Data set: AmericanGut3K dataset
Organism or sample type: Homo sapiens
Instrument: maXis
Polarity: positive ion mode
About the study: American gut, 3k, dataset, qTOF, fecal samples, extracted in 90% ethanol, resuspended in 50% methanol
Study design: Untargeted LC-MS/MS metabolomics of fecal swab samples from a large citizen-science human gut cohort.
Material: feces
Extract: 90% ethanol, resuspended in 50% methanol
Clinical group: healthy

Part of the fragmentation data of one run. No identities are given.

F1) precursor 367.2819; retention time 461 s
strong (>30%): 367.283
medium (5-30%): 121.099 150.134 159.119 261.261 296.325 349.301 364.338 364.884 365.230 365.268
weak (<5%): 81.070 287.272 313.175

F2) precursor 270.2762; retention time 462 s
strong (>30%): 270.278
medium (5-30%): 162.072
weak (<5%): 85.099 125.059 125.131 141.162 142.844 148.091 151.135 205.093 212.211 212.963 229.121 251.163

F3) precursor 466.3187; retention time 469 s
strong (>30%): 405.297
medium (5-30%): 95.899 163.146 175.111 225.115 273.257 289.294 297.281 315.279 327.196 345.277 347.348 349.322 445.332

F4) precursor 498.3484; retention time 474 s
strong (>30%): 311.294
medium (5-30%): 87.042 89.058 133.085 177.112 312.293 313.302 495.312 495.825 498.348
weak (<5%): 95.084 155.101 267.259 496.401

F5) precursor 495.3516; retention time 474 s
strong (>30%): 311.294
medium (5-30%): 89.059 133.085 171.135 177.111 312.296
weak (<5%): 87.043 155.100 178.115 221.138 227.203 265.164 267.267 313.298

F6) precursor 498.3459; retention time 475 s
strong (>30%): 89.059 311.294 312.298
medium (5-30%): 133.084 177.111 313.303 495.325 495.821 496.328 498.351
weak (<5%): 134.085 155.098 222.142 311.246

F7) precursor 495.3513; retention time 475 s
strong (>30%): 311.293
medium (5-30%): 89.059 133.084 177.112 312.296
weak (<5%): 87.042 95.086 171.136 178.115 199.168 221.137 227.199 265.163 267.265

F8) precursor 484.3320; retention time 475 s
strong (>30%): 311.294
medium (5-30%): 89.059 133.085 267.264 312.297 482.353
weak (<5%): 81.067 83.086 87.044 95.084 166.091 227.196 355.339 362.307

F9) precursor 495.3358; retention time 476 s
strong (>30%): 311.293
medium (5-30%): 87.045 89.058 133.085 177.111 312.297
weak (<5%): 80.053 83.085 95.089 102.068 107.069 155.097 188.100 267.268

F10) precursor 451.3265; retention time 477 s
strong (>30%): 133.083 311.292
medium (5-30%): 87.042 89.059 95.084 97.099 98.983 134.087 177.110 179.125 183.174 227.191 267.267 312.299

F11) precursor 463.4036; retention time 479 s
strong (>30%): 283.263
medium (5-30%): 89.059 133.087 239.147 284.263 311.293 312.303 463.406
weak (<5%): 81.071 85.099 195.119 227.200 283.224 286.281

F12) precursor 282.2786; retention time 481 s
strong (>30%): 282.282
medium (5-30%): 79.054 85.098 99.043 99.115 110.094 124.877 152.148 154.129 161.137 183.159 214.217 247.234 264.268

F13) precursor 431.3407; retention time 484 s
strong (>30%): 311.293
medium (5-30%): 165.090 312.299
weak (<5%): 103.037 120.078 161.065 166.090 283.264 284.275 299.328 313.296

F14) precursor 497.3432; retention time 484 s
strong (>30%): 497.345
medium (5-30%): 311.294
weak (<5%): 81.032 86.055 95.086 191.175 193.058 312.294 318.336 319.314 440.319 494.530 494.571 495.565

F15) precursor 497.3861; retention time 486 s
strong (>30%): 311.293 327.177 494.574
medium (5-30%): 83.086 95.084 98.107 116.995 149.129 157.124 172.141 175.130 208.118 261.252 495.599

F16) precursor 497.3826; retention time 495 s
strong (>30%): 98.985 121.099 193.190 317.319 318.325 377.342 494.359 495.360 495.561
medium (5-30%): 96.092 133.082 166.089 207.212 494.562

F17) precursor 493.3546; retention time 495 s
strong (>30%): 433.334 493.350
medium (5-30%): 123.077 149.136 171.138 177.170 283.239 297.283 317.339 373.310 431.341 432.356 477.422 491.367

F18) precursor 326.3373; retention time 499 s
strong (>30%): 326.342
medium (5-30%): 145.102 157.100 159.116 186.138 199.146 213.159 253.000 257.222 266.149 269.224 285.269 286.301 324.327

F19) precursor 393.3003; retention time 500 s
strong (>30%): 393.300
medium (5-30%): 78.940 133.061 211.147 247.242 251.205 391.312
weak (<5%): 97.104 153.125 217.156 221.233 251.179 281.185 379.291

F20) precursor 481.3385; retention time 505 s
strong (>30%): 87.042 99.082 121.062 123.113 163.099 165.073 200.980 251.161 262.251 284.257 345.312 363.314 420.242 478.329

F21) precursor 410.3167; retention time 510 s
strong (>30%): 151.074 410.316
medium (5-30%): 81.070 95.088 109.102 123.115 137.130 150.066 189.093 193.162 206.128 259.246 393.350 408.303

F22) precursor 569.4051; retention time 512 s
strong (>30%): 569.402
medium (5-30%): 81.030 214.154
weak (<5%): 86.059 101.058 115.109 117.089 173.150 227.197 231.195 272.198 310.312 566.423 567.377

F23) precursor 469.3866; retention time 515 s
strong (>30%): 467.335 469.387
medium (5-30%): 466.534 467.562
weak (<5%): 109.099 123.121 163.149 209.181 230.210 250.878 299.250 325.992 391.915 411.362

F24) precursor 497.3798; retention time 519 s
strong (>30%): 497.380
medium (5-30%): 97.104 160.075 494.570
weak (<5%): 109.100 111.114 135.118 152.153 254.221 312.298 317.318 365.908 378.369 483.482

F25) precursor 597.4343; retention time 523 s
strong (>30%): 597.434
weak (<5%): 339.324 594.491

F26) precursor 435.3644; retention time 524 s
strong (>30%): 98.983
medium (5-30%): 116.991 215.129 232.991 247.008 433.294 433.352 435.359
weak (<5%): 100.984 164.989 198.007 198.989 260.247 267.172

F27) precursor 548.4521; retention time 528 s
strong (>30%): 171.137 199.168 227.198 255.232 311.293 548.453
medium (5-30%): 117.087 137.106 175.132 200.172 228.205 256.235 297.282 531.420

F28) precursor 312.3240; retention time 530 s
strong (>30%): 312.327
medium (5-30%): 270.283 310.312
weak (<5%): 119.084 176.111 230.838 255.206

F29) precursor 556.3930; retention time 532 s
strong (>30%): 553.407 554.408
medium (5-30%): 117.091 121.098 173.151 175.135 186.126 227.194 373.379 505.342
weak (<5%): 149.136 157.115 197.028 303.319

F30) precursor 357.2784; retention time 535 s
strong (>30%): 357.279
medium (5-30%): 81.068 147.124 153.085 161.131 199.146 201.164 209.155 247.172 313.203 319.242 338.356 355.257 355.299
